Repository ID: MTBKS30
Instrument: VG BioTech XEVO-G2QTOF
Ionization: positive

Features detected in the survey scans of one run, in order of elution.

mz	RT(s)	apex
175.149	293	1.3e3
537.256	293	6.8e2
699.303	293	6.8e2
611.308	293	1.2e3
235.167	293	9.4e2
601.338	293	8.3e2
443.314	293	7.4e2
455.269	293	7.3e2
504.279	293	1.4e3
119.086	293	9.4e2
219.175	293	7.8e2
425.293	293	7.0e2
212.173	293	1.2e3
201.166	294	7.8e2
607.261	294	6.5e2
583.220	294	9.4e2
785.431	294	7.7e2
301.182	294	6.6e2
311.239	294	8.4e2
469.256	294	8.3e2
421.279	294	6.5e2
609.279	294	8.3e2
547.200	294	1.0e3
591.283	294	6.8e2
868.372	294	8.8e2
594.289	294	8.4e2
590.277	295	2.1e3
609.290	295	8.6e2
567.226	295	1.5e3
549.216	295	1.3e3
868.388	295	1.2e3
810.346	295	1.7e3
407.294	295	1.2e3
782.373	295	6.5e2
455.278	295	1.5e3
585.235	295	1.3e3
585.250	295	8.5e2
624.284	295	7.5e2
426.308	295	7.3e2
443.316	295	1.3e3
989.476	295	7.8e2
609.296	295	6.3e2
423.296	295	1.2e3
449.218	295	6.4e2
442.303	296	8.6e2
327.235	296	1.8e3
163.039	296	7.9e2
605.376	296	6.5e2
487.267	296	9.1e2
425.305	296	2.2e3
515.304	296	9.9e2
459.308	296	8.6e2
1031.502	296	6.7e2
461.176	296	6.3e2
810.335	296	1.2e3
467.220	296	9.9e2
440.252	296	1.1e3
469.263	296	6.7e2
309.225	296	6.6e2
721.345	296	1.7e3
407.294	296	1.6e3
1194.567	296	1.1e3
405.277	296	9.9e2
827.432	296	6.7e2
469.252	296	6.8e2
461.181	296	7.6e2
219.175	297	1.0e3
329.248	297	1.5e3
1193.551	297	1.8e3
1013.500	297	6.5e2
201.165	297	1.7e3
515.297	297	7.8e2
989.499	297	7.8e2
571.185	297	6.2e2
127.040	297	1.1e3
203.178	297	6.6e2
551.227	297	7.0e2
365.142	297	1.4e3
311.239	298	1.0e3
782.375	298	8.3e2
1031.503	298	6.4e2
636.303	298	2.1e3
567.239	298	1.2e3
551.232	298	1.1e3
405.281	298	9.9e2
455.276	298	1.2e3
608.298	298	7.5e2
459.304	298	2.2e3
637.308	298	8.3e2
309.224	298	7.1e2
1193.556	298	7.9e2
735.318	298	9.0e2
536.241	298	8.6e2
367.125	298	8.6e2
354.191	299	1.2e3
187.061	299	1.2e3
424.293	299	7.2e2
336.187	299	6.6e2
427.320	299	6.4e2
425.310	299	1.2e3
